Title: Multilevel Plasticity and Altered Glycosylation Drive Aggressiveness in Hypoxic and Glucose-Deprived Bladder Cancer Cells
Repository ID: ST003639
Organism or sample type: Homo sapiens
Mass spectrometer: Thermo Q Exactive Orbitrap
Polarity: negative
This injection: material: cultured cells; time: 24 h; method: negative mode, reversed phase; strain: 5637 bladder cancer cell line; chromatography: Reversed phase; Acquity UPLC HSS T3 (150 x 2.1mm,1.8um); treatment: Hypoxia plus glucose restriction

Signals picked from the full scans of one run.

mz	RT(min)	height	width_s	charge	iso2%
167.8816	16.04	8.5e4	37	-	-
301.8629	16.06	2.8e5	33	-	-
268.8254	16.06	2.6e5	44	-	-
515.7754	16.06	1.7e5	38	-	-
322.8643	16.06	1.5e5	35	-	-
207.9227	16.06	1.2e5	7	-	-
368.7958	16.06	1.1e5	22	-	-
203.8588	16.06	1.0e5	64	-	-
132.9222	16.06	9.4e4	30	-	-
270.8226	16.06	9.2e4	10	-	-
278.8807	16.06	9.1e4	45	-	-
212.8973	16.06	9.0e4	42	-	-
419.7489	16.06	8.9e4	26	-	-
285.8168	16.06	8.4e4	17	-	-
309.8696	16.08	8.7e4	62	-	-
96.9621	16.08	6.7e4	7	-	-
375.8310	16.08	6.6e4	13	-	-
358.8114	16.10	1.8e5	39	-	-
218.8858	16.10	1.3e5	51	-	-
381.8011	16.10	9.4e4	20	-	-
180.9362	16.10	7.9e4	10	-	-
242.8881	16.12	5.2e5	50	-	-
330.8164	16.12	4.5e5	35	-	-
273.8679	16.12	3.7e5	33	-	-
179.0019	16.12	3.1e5	18	-	-
302.8212	16.12	2.2e5	30	-	-
169.8976	16.12	1.5e5	43	-	-
158.9345	16.12	1.4e5	43	-	-
245.8601	16.12	1.2e5	51	-	-
212.9294	16.12	1.1e5	113	-	-
186.9298	16.12	8.4e4	54	-	-
161.8566	16.12	7.9e4	10	-	-
247.8396	16.14	3.3e5	37	-	-
97.9585	16.14	8.0e4	28	-	-
482.8131	16.14	7.3e4	45	-	-
291.8665	16.17	4.2e5	66	-	-
175.9779	16.17	1.6e5	31	-	-
211.8926	16.17	1.5e5	35	-	-
361.8140	16.17	6.9e4	7	-	-
222.8982	16.19	7.6e4	17	-	-
183.8770	16.21	1.1e5	54	-	-
277.9047	16.21	8.6e4	39	-	-
316.8722	16.21	7.2e4	8	-	-
484.7150	16.21	6.6e4	17	-	-
204.9317	16.23	2.5e5	24	-	-
443.7716	16.23	1.3e5	60	-	-
248.8479	16.23	1.2e5	61	-	-
334.8647	16.23	6.8e4	8	-	-
230.8782	16.25	9.7e4	33	-	-
198.8809	16.25	9.4e4	95	-	-
178.9236	16.28	8.1e4	17	-	-
100.9525	16.30	6.9e4	17	-	-
96.9624	16.30	5.7e4	12	-	-
391.7911	16.32	1.3e5	88	-	-
194.9276	16.32	1.1e5	70	-	-
303.7848	16.32	7.9e4	63	-	-
270.8226	16.32	6.9e4	11	-	-
310.8721	16.34	8.3e4	62	-	-
213.8972	16.36	8.6e4	58	-	-
231.8543	16.38	9.9e4	49	-	-
152.0348	16.38	7.7e4	57	-	-
82.9531	16.38	6.9e4	28	-	-
322.8527	16.41	7.8e4	21	-	-
117.0549	16.41	6.6e4	10	-	-
179.0429	16.43	1.2e5	16	-	-
380.8169	16.45	6.0e4	11	-	-
469.7994	16.47	6.2e4	12	-	-
226.9813	16.49	7.0e4	32	-	-
276.9080	16.52	7.4e4	67	-	-
198.9067	16.52	7.2e4	9	-	-
316.8723	16.52	7.1e4	9	-	-
502.7630	16.52	6.6e4	22	-	-
212.9161	16.52	5.8e4	8	-	-
178.9700	16.54	3.2e5	22	-	-
150.9773	16.54	1.2e5	61	-	-
207.9227	16.54	1.0e5	46	-	-
341.8191	16.54	7.8e4	111	-	-
354.8681	16.54	7.1e4	17	-	-
320.9030	16.54	6.9e4	14	-	-
321.8733	16.54	6.6e4	18	-	-
75.0076	16.56	8.1e4	51	-	-
151.9409	16.56	6.3e4	17	-	-
201.8797	16.56	5.7e4	8	-	-
392.8351	16.58	6.2e4	18	-	-
178.9124	16.60	7.6e4	17	-	-
236.9306	16.60	7.4e4	24	-	-
583.7461	16.60	7.2e4	38	-	-
172.8298	16.60	5.8e4	22	-	-
188.8530	16.63	7.3e4	61	-	-
408.7920	16.63	6.7e4	37	-	-
161.0451	16.65	7.4e4	34	-	-
365.8854	16.65	6.8e4	30	-	-
176.9619	16.67	1.1e5	26	-	-
307.8907	16.67	7.9e4	50	-	-
395.8309	16.67	7.1e4	8	-	-
184.8765	16.67	6.1e4	7	-	-
132.9222	16.67	5.3e4	13	-	-
178.9916	16.69	3.1e5	11	-	-
150.9921	16.69	1.3e5	7	-	-
150.9714	16.69	9.8e4	8	-	-
